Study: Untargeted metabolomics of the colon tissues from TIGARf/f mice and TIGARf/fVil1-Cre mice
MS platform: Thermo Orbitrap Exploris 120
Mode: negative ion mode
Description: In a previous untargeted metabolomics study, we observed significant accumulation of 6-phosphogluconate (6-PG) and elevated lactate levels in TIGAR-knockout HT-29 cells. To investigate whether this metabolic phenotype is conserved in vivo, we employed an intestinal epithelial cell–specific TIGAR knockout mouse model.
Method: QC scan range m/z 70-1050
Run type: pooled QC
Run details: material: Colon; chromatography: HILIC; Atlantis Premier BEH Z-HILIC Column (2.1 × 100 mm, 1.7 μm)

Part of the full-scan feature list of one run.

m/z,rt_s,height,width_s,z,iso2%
138.020,567,2.8e4,40,-,-
349.857,567,2.6e4,25,-,-
235.121,567,2.5e4,5,-,-
332.895,567,2.5e4,6,-,-
243.180,567,2.3e4,8,-,-
212.137,567,2.3e4,25,-,-
195.139,567,3.8e4,16,-,-
523.894,567,2.7e4,34,-,-
94.981,568,1.3e5,3,-,-
374.879,568,1.2e5,34,-,-
293.176,568,9.2e4,44,-,-
146.958,568,3.4e4,4,-,-
562.847,568,2.7e4,8,-,-
211.947,568,2.6e4,21,-,-
254.907,568,2.4e4,12,-,-
395.866,568,2.3e4,5,-,-
245.895,568,1.3e5,22,-,-
316.921,568,1.3e5,36,-,-
197.155,568,5.7e4,45,-,-
417.872,568,4.4e4,23,-,-
239.060,568,3.5e4,38,-,-
473.282,568,2.9e4,38,-,-
286.928,568,2.5e4,3,-,-
741.809,568,2.5e4,19,-,-
475.830,568,2.5e4,15,-,-
541.860,568,2.4e4,16,-,-
247.892,568,2.3e4,18,-,-
198.904,569,6.2e4,18,-,-
459.857,569,6.0e4,22,-,-
166.018,569,2.8e4,4,-,-
173.957,569,2.6e4,47,-,-
339.199,569,1.8e5,43,-,-
347.860,569,4.4e4,17,-,-
171.103,569,3.0e4,26,-,-
159.939,569,2.7e4,18,-,-
376.876,570,4.3e4,28,-,-
238.913,570,3.9e4,20,-,-
93.021,572,2.0e5,6,-,-
84.991,573,9.2e4,4,-,-
133.027,573,5.9e4,3,-,-
96.020,573,6.1e4,7,-,-
227.074,573,3.7e4,5,-,-
145.027,575,1.1e5,8,-,-
84.991,575,9.7e4,3,-,-
135.042,575,6.1e4,8,-,-
119.024,575,4.5e4,20,-,-
216.082,575,4.2e4,3,-,-
288.979,575,3.4e4,5,1,-
174.982,575,2.2e4,3,-,-
118.016,576,4.5e4,1,-,-
118.016,576,4.6e4,4,-,-
92.013,576,2.9e4,30,-,-
133.027,576,6.5e4,4,-,-
144.032,577,5.8e4,14,-,-
117.021,577,4.1e4,5,-,-
121.016,578,3.5e4,2,-,-
80.002,579,3.2e4,4,-,-
93.021,579,2.0e5,1,-,-
216.082,579,3.9e4,1,-,-
184.984,579,3.1e4,2,-,-
96.020,579,5.2e4,2,1,-
201.071,580,1.2e5,3,1,-
203.087,580,2.9e4,2,-,-
93.021,580,2.0e5,2,-,-
133.027,581,6.4e4,4,1,-
118.016,581,4.5e4,1,-,-
92.013,581,2.8e4,2,-,-
84.991,582,8.6e4,2,-,-
118.016,582,4.9e4,5,-,-
93.021,582,1.9e5,2,-,-
135.042,582,5.5e4,3,-,-
216.082,582,4.0e4,3,-,-
117.021,583,4.0e4,2,-,-
93.021,584,1.9e5,1,-,-
80.002,584,3.2e4,3,-,-
84.991,584,8.4e4,2,1,-
144.031,585,5.3e4,4,-,-
216.082,585,4.1e4,1,1,-
121.016,585,3.3e4,3,-,-
80.002,586,3.1e4,3,-,-
96.020,586,5.6e4,4,-,-
135.042,586,6.0e4,8,-,-
84.991,587,9.4e4,5,-,-
216.082,587,4.3e4,3,-,-
136.026,588,2.4e4,30,-,-
144.031,588,5.3e4,5,-,-
216.082,590,3.9e4,1,-,-
184.984,590,3.4e4,1,-,-
201.071,591,1.4e5,9,-,-
96.020,591,5.5e4,3,1,-
203.087,591,3.6e4,6,-,-
80.002,592,3.0e4,4,-,-
84.991,592,9.6e4,3,1,-
119.024,592,4.3e4,5,-,-
118.016,592,4.8e4,2,-,-
135.042,592,5.3e4,2,-,-
80.002,593,2.9e4,3,-,-
84.991,593,9.3e4,6,-,-
119.024,593,4.2e4,2,-,-
144.032,594,5.3e4,5,-,-
96.020,594,5.2e4,4,-,-
118.016,594,4.6e4,2,-,-
117.021,594,4.1e4,3,-,-
121.016,595,3.3e4,6,-,-
117.021,597,4.1e4,3,-,-
84.991,598,9.3e4,1,-,-
